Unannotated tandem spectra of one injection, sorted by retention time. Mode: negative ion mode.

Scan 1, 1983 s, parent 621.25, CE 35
419.38(0.032)
445.33(0.038)
475.30(0.100)
476.34(0.084)
488.44(0.037)
505.18(0.092)
506.27(1.000)
591.27(0.057)
603.30(0.297)

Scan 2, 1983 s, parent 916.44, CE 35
720.46(0.240)
721.45(0.232)
737.46(0.318)
738.38(0.397)
754.70(0.278)
755.60(0.683)
756.51(0.608)
798.52(0.236)
899.49(0.675)
900.54(1.000)

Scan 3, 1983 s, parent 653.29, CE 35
440.33(0.075)
519.36(0.053)
520.41(0.258)
537.35(0.750)
538.33(0.376)
555.40(1.000)
618.20(0.095)
635.33(0.284)
636.47(0.171)

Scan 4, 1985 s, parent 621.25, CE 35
475.25(0.120)
476.27(0.087)
488.35(0.049)
505.26(0.124)
506.29(1.000)
591.39(0.067)
603.32(0.262)

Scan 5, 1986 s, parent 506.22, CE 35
216.03(0.059)
320.29(0.041)
338.28(0.118)
389.30(0.084)
419.24(0.288)
446.37(0.158)
458.27(0.048)
476.28(1.000)
488.36(0.209)

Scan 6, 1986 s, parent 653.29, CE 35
339.27(0.045)
440.37(0.074)
507.38(0.109)
520.44(0.389)
537.29(0.886)
538.32(0.438)
555.43(1.000)
618.33(0.091)
635.37(0.280)
636.31(0.204)

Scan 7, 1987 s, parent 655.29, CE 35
409.31(0.110)
471.35(0.748)
522.40(0.293)
538.26(0.217)
539.40(1.000)
540.45(0.801)
556.32(0.359)
619.36(0.095)
636.65(0.203)
637.43(0.858)

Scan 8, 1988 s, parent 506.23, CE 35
216.13(0.042)
308.15(0.034)
320.19(0.038)
338.20(0.095)
389.35(0.090)
419.35(0.239)
446.37(0.132)
458.38(0.070)
476.26(1.000)
488.26(0.241)

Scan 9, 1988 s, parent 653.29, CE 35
440.58(0.038)
507.35(0.040)
519.35(0.042)
520.39(0.199)
537.35(0.787)
538.42(0.444)
555.36(1.000)
618.38(0.100)
635.44(0.307)
636.35(0.191)

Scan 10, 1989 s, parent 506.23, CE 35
216.11(0.076)
338.20(0.147)
389.29(0.087)
419.27(0.321)
420.38(0.123)
446.30(0.134)
476.30(1.000)
477.29(0.477)
488.29(0.262)
489.41(0.123)

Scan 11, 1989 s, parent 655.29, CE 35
355.33(0.123)
409.34(0.116)
471.28(0.658)
503.40(0.110)
522.40(0.314)
538.36(0.144)
539.39(0.989)
540.34(0.868)
556.34(0.163)
637.25(1.000)

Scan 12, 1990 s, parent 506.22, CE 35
216.16(0.053)
320.25(0.041)
338.28(0.112)
389.35(0.086)
414.38(0.042)
419.27(0.276)
446.30(0.130)
458.27(0.063)
476.28(1.000)
488.38(0.216)

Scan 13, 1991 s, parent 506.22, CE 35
215.99(0.089)
338.23(0.148)
419.25(0.290)
420.33(0.152)
446.26(0.115)
447.28(0.085)
476.30(1.000)
477.30(0.529)
488.29(0.230)
489.32(0.141)

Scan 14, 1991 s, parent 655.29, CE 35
355.22(0.172)
471.24(0.906)
503.38(0.128)
521.50(0.116)
522.42(0.320)
538.25(0.165)
539.42(1.000)
540.34(0.913)
556.40(0.292)
637.46(0.817)

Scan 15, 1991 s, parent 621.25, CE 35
419.27(0.045)
453.31(0.035)
475.27(0.084)
476.33(0.109)
505.46(0.148)
506.33(1.000)
507.28(0.247)
591.33(0.052)
603.32(0.325)
604.31(0.096)

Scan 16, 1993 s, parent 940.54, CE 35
778.63(1.000)
820.65(0.116)
850.64(0.088)
922.60(0.046)

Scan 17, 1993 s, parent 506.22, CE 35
216.07(0.072)
338.27(0.127)
389.27(0.073)
419.28(0.277)
420.30(0.121)
446.33(0.126)
476.31(1.000)
477.32(0.508)
488.29(0.236)
489.32(0.133)

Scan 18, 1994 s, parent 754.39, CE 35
639.56(0.086)
719.46(1.000)
736.43(0.705)
737.47(0.046)

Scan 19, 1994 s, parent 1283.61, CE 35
941.62(0.043)
958.51(0.128)
1055.42(0.165)
1073.42(0.057)
1234.56(0.046)
1246.87(0.053)
1247.72(0.050)
1252.60(0.051)
1265.00(0.203)
1265.70(1.000)

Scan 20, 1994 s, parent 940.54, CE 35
744.60(0.036)
762.47(0.040)
778.59(0.212)
779.56(1.000)
780.57(0.679)
821.47(0.092)
822.68(0.051)
851.67(0.059)
852.71(0.081)

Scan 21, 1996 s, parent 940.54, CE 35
778.58(1.000)
820.54(0.069)
850.56(0.087)

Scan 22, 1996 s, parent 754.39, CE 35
639.60(0.070)
719.45(1.000)
736.45(0.756)
737.42(0.035)

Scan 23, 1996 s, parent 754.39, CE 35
639.45(0.096)
640.53(0.037)
719.45(0.960)
720.48(0.792)
736.43(1.000)
737.43(0.685)
738.49(0.043)

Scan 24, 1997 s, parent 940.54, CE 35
744.58(0.055)
761.50(0.035)
762.48(0.103)
778.59(0.197)
779.54(1.000)
780.56(0.849)
821.56(0.050)
822.68(0.054)
851.50(0.094)
852.63(0.122)

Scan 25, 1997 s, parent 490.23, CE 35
246.17(0.046)
403.27(0.186)
428.24(0.074)
460.28(1.000)
461.29(0.034)
472.32(0.108)

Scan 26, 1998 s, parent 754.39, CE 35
639.59(0.091)
719.42(1.000)
736.43(0.701)
737.43(0.030)

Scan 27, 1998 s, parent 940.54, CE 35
778.58(1.000)
820.65(0.049)
850.56(0.084)

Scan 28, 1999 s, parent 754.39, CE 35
639.52(0.106)
640.62(0.036)
719.48(1.000)
720.49(0.504)
736.50(0.946)
737.43(0.402)

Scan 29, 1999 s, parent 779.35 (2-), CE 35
290.19(0.042)
438.37(0.033)
673.29(0.052)
735.57(0.162)
757.59(1.000)
841.52(0.069)
885.46(0.055)
1224.54(0.072)
1268.58(0.070)

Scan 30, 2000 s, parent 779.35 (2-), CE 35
673.31(0.051)
735.63(0.128)
757.68(1.000)
841.46(0.043)
885.45(0.039)
1224.53(0.058)
1268.52(0.058)

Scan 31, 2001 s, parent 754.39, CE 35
639.54(0.088)
640.51(0.032)
719.49(1.000)
720.48(0.461)
736.49(0.896)
737.41(0.390)

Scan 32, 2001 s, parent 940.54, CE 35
761.63(0.042)
778.60(1.000)
779.54(0.334)
820.57(0.055)
850.55(0.077)
851.63(0.034)

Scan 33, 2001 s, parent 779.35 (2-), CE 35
290.23(0.032)
438.39(0.044)
673.35(0.042)
735.55(0.141)
757.54(1.000)
841.45(0.064)
885.45(0.048)
1224.50(0.068)
1268.54(0.083)

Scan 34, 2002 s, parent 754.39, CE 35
640.50(0.052)
641.54(0.073)
720.39(0.709)
721.46(1.000)
737.45(0.664)
738.44(0.891)
739.41(0.062)

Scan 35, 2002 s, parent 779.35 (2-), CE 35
290.12(0.036)
673.32(0.053)
735.60(0.151)
757.64(1.000)
758.48(0.063)
841.52(0.052)
885.46(0.039)
1224.57(0.066)
1225.62(0.036)
1268.56(0.067)

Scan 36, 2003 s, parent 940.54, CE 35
761.64(0.059)
778.60(1.000)
779.61(0.390)
820.64(0.062)
850.56(0.097)
851.55(0.059)

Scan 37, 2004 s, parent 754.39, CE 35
640.52(0.064)
641.53(0.038)
720.43(0.835)
721.40(0.540)
737.42(1.000)
738.43(0.511)
739.47(0.031)

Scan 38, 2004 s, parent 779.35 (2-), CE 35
438.35(0.056)
673.42(0.032)
735.59(0.144)
757.53(1.000)
841.44(0.059)
885.50(0.059)
1224.53(0.088)
1268.51(0.066)

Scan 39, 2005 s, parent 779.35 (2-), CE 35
673.33(0.043)
735.65(0.137)
757.65(1.000)
758.57(0.071)
841.44(0.051)
885.50(0.048)
1224.52(0.076)
1225.62(0.031)
1268.61(0.051)
1269.63(0.043)

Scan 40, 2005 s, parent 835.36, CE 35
439.34(0.678)
578.34(0.251)
608.30(0.424)
672.40(0.451)
673.45(0.268)
737.40(1.000)
744.41(0.432)
745.38(0.219)
817.68(0.092)
818.34(0.104)

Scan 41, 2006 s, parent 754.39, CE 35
581.55(0.047)
626.46(0.049)
640.60(0.044)
695.55(0.045)
713.52(0.066)
714.58(0.041)
720.43(0.499)
721.45(0.410)
737.46(1.000)
738.46(0.641)

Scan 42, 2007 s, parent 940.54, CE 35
617.59(0.049)
743.56(0.056)
761.60(0.108)
778.59(1.000)
779.64(0.988)
820.51(0.059)
821.62(0.067)
850.59(0.074)
851.65(0.101)
922.94(0.032)

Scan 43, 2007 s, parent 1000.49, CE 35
729.55(0.064)
773.54(0.058)
895.38(0.118)
912.52(0.301)
938.57(0.073)
939.57(0.201)
956.47(1.000)
982.44(0.082)
983.60(0.136)

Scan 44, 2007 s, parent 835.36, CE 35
439.32(0.508)
527.36(0.132)
578.33(0.264)
608.30(0.476)
672.41(0.652)
673.58(0.267)
737.44(1.000)
744.48(0.604)
745.52(0.243)
774.50(0.137)

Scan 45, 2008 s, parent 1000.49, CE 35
774.56(0.044)
896.53(0.089)
912.60(0.050)
913.56(0.209)
939.35(0.125)
940.41(0.193)
956.57(0.297)
957.62(1.000)
983.49(0.069)
984.56(0.108)

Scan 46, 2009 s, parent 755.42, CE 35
581.45(0.037)
599.56(0.039)
639.50(0.068)
695.45(0.051)
713.57(0.087)
719.47(0.708)
720.47(0.381)
736.44(0.688)
737.47(1.000)
738.47(0.042)

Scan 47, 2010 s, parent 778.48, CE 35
226.14(0.070)
242.12(0.112)
292.32(0.101)
356.43(0.047)
420.26(0.050)
438.36(1.000)
535.37(0.061)
551.65(0.073)
759.38(0.046)
760.64(0.236)

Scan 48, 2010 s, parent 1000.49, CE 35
729.45(0.046)
773.31(0.041)
895.60(0.065)
912.63(0.223)
938.48(0.049)
939.44(0.196)
956.56(1.000)
982.51(0.128)
983.59(0.145)

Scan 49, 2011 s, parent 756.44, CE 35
599.46(0.057)
626.42(0.048)
695.46(0.054)
696.53(0.046)
713.48(0.116)
714.56(0.066)
720.44(0.139)
721.53(0.129)
737.48(1.000)
738.48(0.611)

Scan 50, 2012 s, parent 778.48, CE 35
226.14(0.076)
242.16(0.089)
292.29(0.141)
356.41(0.044)
394.28(0.034)
420.39(0.052)
438.26(1.000)
551.47(0.072)
760.44(0.237)
761.55(0.035)

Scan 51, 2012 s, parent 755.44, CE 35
581.49(0.063)
599.47(0.046)
609.59(0.048)
626.52(0.036)
695.56(0.070)
713.55(0.106)
719.46(0.157)
720.51(0.253)
736.63(0.210)
737.50(1.000)

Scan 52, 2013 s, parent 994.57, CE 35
509.42(0.379)
539.35(0.055)
623.55(0.195)
652.53(0.048)
765.59(1.000)
862.54(0.529)
879.59(0.558)
896.46(0.067)
976.58(0.438)
977.60(0.545)

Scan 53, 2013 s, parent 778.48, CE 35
226.22(0.114)
242.20(0.096)
292.15(0.091)
438.33(1.000)
439.27(0.227)
535.49(0.051)
551.51(0.085)
757.42(0.122)
760.63(0.208)
761.68(0.081)

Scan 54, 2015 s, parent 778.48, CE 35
226.12(0.119)
242.17(0.103)
292.33(0.114)
356.37(0.034)
394.38(0.049)
438.29(1.000)
535.52(0.064)
551.48(0.071)
760.49(0.189)

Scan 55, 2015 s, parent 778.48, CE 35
226.22(0.110)
242.11(0.116)
292.28(0.109)
394.36(0.059)
438.31(1.000)
439.31(0.231)
551.46(0.093)
757.58(0.093)
760.54(0.172)
761.55(0.133)

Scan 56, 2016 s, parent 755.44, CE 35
581.50(0.047)
599.55(0.061)
626.58(0.050)
695.65(0.086)
713.61(0.107)
719.48(0.119)
720.56(0.297)
736.40(0.162)
737.50(1.000)
738.39(0.052)

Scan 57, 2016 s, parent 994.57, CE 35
509.49(0.366)
623.45(0.234)
652.37(0.061)
765.60(1.000)
862.05(0.135)
862.66(0.538)
879.50(0.763)
896.54(0.068)
976.43(0.450)
977.58(0.570)

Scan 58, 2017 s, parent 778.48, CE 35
226.17(0.111)
242.07(0.120)
292.24(0.109)
394.32(0.065)
420.30(0.048)
438.30(1.000)
439.36(0.195)
551.40(0.088)
760.50(0.213)
761.54(0.064)

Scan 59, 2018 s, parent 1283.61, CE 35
941.47(0.039)
1055.42(0.134)
1073.44(0.057)
1247.71(0.037)
1265.05(0.106)
1265.66(1.000)

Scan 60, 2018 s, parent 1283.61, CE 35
941.47(0.031)
1055.47(0.078)
1073.54(0.054)
1247.51(0.045)
1265.60(1.000)
1266.59(0.199)

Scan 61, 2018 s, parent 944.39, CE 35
537.29(0.208)
684.42(0.274)
717.48(0.473)
782.42(0.897)
806.40(0.303)
824.49(0.562)
828.43(0.641)
829.42(0.233)
846.55(1.000)
926.47(0.862)

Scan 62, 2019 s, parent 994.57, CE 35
623.48(0.284)
637.53(0.117)
652.34(0.222)
738.28(0.133)
765.66(0.266)
862.08(0.363)
865.52(0.171)
879.61(1.000)
976.50(0.236)
977.54(0.174)

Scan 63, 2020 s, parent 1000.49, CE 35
729.40(0.052)
773.51(0.052)
895.62(0.090)
912.48(0.266)
938.37(0.044)
939.47(0.203)
956.49(1.000)
982.45(0.106)
983.53(0.123)

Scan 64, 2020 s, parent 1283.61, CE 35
941.63(0.062)
1055.49(0.129)
1073.60(0.045)
1247.53(0.053)
1265.56(1.000)

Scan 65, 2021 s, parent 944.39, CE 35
684.46(0.255)
717.42(0.380)
726.28(0.242)
782.53(0.996)
806.36(0.419)
824.56(0.354)
828.46(0.712)
846.40(1.000)
854.24(0.201)
926.38(0.918)

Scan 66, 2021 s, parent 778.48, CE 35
226.06(0.251)
242.17(0.183)
292.26(0.123)
293.35(0.150)
438.34(0.919)
439.32(1.000)
440.35(0.218)
552.52(0.115)
761.59(0.341)
762.69(0.140)

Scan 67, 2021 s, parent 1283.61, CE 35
941.36(0.032)
959.57(0.035)
1055.51(0.136)
1056.65(0.063)
1073.41(0.058)
1074.39(0.045)
1247.44(0.054)
1248.64(0.066)
1265.55(1.000)
1266.63(0.698)

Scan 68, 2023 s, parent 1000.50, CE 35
895.48(0.065)
896.46(0.069)
912.43(0.160)
913.59(0.236)
939.50(0.215)
940.56(0.193)
956.52(0.810)
957.58(1.000)
983.56(0.197)
984.60(0.115)

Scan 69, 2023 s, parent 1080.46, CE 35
864.45(0.076)
894.56(0.331)
920.59(0.108)
938.49(0.409)
964.37(0.142)
965.56(0.119)
982.51(1.000)
1036.52(0.078)
1062.52(0.137)
1063.47(0.179)

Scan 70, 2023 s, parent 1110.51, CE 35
612.46(0.042)
786.56(0.156)
828.54(0.048)
870.55(0.055)
912.54(0.146)
930.46(1.000)

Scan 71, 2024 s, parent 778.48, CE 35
226.23(0.141)
242.18(0.135)
292.26(0.132)
438.32(0.827)
439.32(1.000)
440.42(0.213)
552.45(0.135)
735.86(0.085)
761.55(0.278)
762.48(0.122)

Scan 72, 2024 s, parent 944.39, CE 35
537.44(0.194)
684.29(0.233)
717.51(0.280)
782.40(1.000)
806.31(0.202)
824.43(0.573)
828.35(0.493)
829.47(0.156)
846.48(0.656)
926.39(0.750)

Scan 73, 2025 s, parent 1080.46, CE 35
864.30(0.104)
894.58(0.334)
920.53(0.126)
938.55(0.401)
964.45(0.160)
965.43(0.116)
982.49(1.000)
1061.51(0.123)
1062.50(0.138)
1063.47(0.158)

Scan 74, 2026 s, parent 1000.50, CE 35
773.44(0.098)
912.46(0.203)
913.46(0.225)
939.50(0.220)
940.54(0.208)
956.55(1.000)
957.59(0.848)
982.69(0.120)
983.50(0.222)
984.56(0.118)

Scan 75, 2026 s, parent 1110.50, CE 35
612.41(0.034)
769.46(0.049)
786.43(0.224)
828.55(0.045)
870.46(0.047)
912.48(0.162)
930.47(1.000)

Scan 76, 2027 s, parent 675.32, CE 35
243.14(0.049)
429.24(0.044)
484.29(0.092)
528.36(0.169)
546.41(0.080)
587.37(0.043)
613.32(0.228)
631.46(0.523)
656.73(0.075)
657.38(1.000)

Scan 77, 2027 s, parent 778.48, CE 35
226.11(0.154)
243.05(0.148)
292.21(0.181)
438.33(0.987)
439.43(1.000)
440.32(0.224)
536.23(0.169)
690.21(0.164)
761.59(0.472)
762.60(0.165)

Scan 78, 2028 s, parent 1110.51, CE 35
769.53(0.031)
786.50(0.148)
828.48(0.050)
870.51(0.083)
912.46(0.097)
930.45(1.000)

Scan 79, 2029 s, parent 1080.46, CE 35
755.45(0.083)
894.58(0.322)
920.48(0.182)
938.45(0.479)
964.46(0.190)
965.47(0.154)
982.49(1.000)
1061.55(0.141)
1062.50(0.154)
1063.56(0.155)

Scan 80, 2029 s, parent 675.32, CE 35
331.15(0.038)
429.30(0.044)
484.29(0.084)
502.14(0.041)
528.34(0.169)
546.42(0.103)
613.50(0.176)
631.34(0.391)
644.33(0.030)
657.37(1.000)

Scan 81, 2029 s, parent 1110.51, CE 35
612.41(0.050)
769.53(0.032)
786.48(0.165)
787.59(0.061)
828.48(0.052)
870.45(0.049)
912.42(0.091)
913.51(0.071)
930.50(1.000)
931.54(0.509)

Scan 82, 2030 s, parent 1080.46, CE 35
894.53(0.377)
895.51(0.315)
938.52(0.395)
939.50(0.287)
964.53(0.273)
965.49(0.233)
982.48(0.984)
983.48(1.000)
1062.48(0.175)
1063.41(0.358)

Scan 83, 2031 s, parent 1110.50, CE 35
769.41(0.043)
786.43(0.156)
787.58(0.057)
828.54(0.053)
870.42(0.051)
871.46(0.033)
912.48(0.105)
913.54(0.051)
930.48(1.000)
931.48(0.386)

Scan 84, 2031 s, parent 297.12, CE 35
88.87(0.034)
116.96(1.000)
161.02(0.034)
179.02(0.357)
251.23(0.069)
279.08(0.051)

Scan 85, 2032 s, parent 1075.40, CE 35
653.43(0.101)
668.37(0.209)
671.45(0.099)
767.50(0.126)
779.42(0.117)
797.49(0.193)
848.39(0.577)
977.46(1.000)
1056.49(0.333)
1057.53(0.231)

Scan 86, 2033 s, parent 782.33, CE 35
440.50(0.105)
441.43(0.099)
537.39(0.663)
555.42(1.000)
666.59(0.207)
667.52(0.124)
684.40(0.809)
763.50(0.174)
764.42(0.176)
765.38(0.113)

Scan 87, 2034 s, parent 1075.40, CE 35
653.38(0.115)
668.31(0.256)
767.52(0.102)
779.30(0.143)
797.40(0.316)
848.35(0.547)
976.97(0.109)
977.57(1.000)
1056.40(0.213)
1057.20(0.159)

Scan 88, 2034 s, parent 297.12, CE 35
116.91(1.000)
179.04(0.303)
251.12(0.058)
279.20(0.039)

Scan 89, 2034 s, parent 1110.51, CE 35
786.44(0.178)
787.55(0.093)
828.47(0.049)
829.44(0.072)
870.45(0.063)
871.41(0.056)
912.48(0.126)
913.50(0.108)
930.48(1.000)
931.54(0.834)

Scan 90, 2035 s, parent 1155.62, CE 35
963.63(0.030)
975.63(0.032)
993.65(1.000)
1035.62(0.245)
1065.71(0.185)
1137.58(0.071)

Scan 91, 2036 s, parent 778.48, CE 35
226.17(0.102)
242.09(0.157)
292.21(0.117)
394.41(0.080)
420.37(0.059)
438.40(1.000)
535.44(0.089)
551.57(0.074)
760.48(0.216)
761.51(0.046)

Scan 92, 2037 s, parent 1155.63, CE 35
975.54(0.042)
993.58(1.000)
1035.60(0.150)
1065.64(0.175)
1137.61(0.062)

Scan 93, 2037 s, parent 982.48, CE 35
636.44(0.075)
754.53(0.128)
780.65(0.044)
798.39(0.357)
836.61(1.000)
920.48(0.278)
921.41(0.048)
938.53(0.753)
964.45(0.811)
965.63(0.128)

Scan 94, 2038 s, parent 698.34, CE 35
436.37(0.082)
533.31(0.074)
551.36(0.062)
583.52(0.058)
662.34(0.095)
680.44(1.000)
681.40(0.055)

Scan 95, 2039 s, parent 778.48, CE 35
226.22(0.109)
242.02(0.089)
292.27(0.164)
356.33(0.052)
394.38(0.061)
420.37(0.060)
438.31(1.000)
535.38(0.054)
551.42(0.062)
760.54(0.161)

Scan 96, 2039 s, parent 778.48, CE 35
226.14(0.134)
242.12(0.140)
292.18(0.131)
394.40(0.075)
438.29(1.000)
439.35(0.182)
535.47(0.077)
551.52(0.082)
760.49(0.222)
761.52(0.082)

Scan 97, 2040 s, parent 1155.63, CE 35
975.62(0.034)
993.59(1.000)
1035.60(0.119)
1065.54(0.150)
1137.61(0.060)

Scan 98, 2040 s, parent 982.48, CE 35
636.33(0.080)
754.39(0.146)
798.48(0.439)
836.65(0.817)
920.48(0.381)
921.58(0.080)
938.51(0.933)
952.60(0.078)
964.49(1.000)
965.47(0.209)

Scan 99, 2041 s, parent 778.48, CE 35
226.17(0.105)
242.07(0.103)
292.22(0.199)
394.35(0.077)
420.39(0.055)
438.30(1.000)
535.49(0.065)
551.54(0.082)
632.52(0.034)
760.55(0.182)

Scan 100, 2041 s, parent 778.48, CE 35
226.17(0.064)
242.17(0.111)
292.26(0.135)
420.33(0.060)
438.29(1.000)
439.39(0.196)
535.42(0.076)
551.46(0.058)
760.51(0.146)
761.59(0.085)

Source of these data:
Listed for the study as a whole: food metagenome, blank sample
Instrument: LTQ-FT (Thermo Fisher Scientific)
Sample: food: Lactic acid bacteria beverages; organism: food metagenome
Project: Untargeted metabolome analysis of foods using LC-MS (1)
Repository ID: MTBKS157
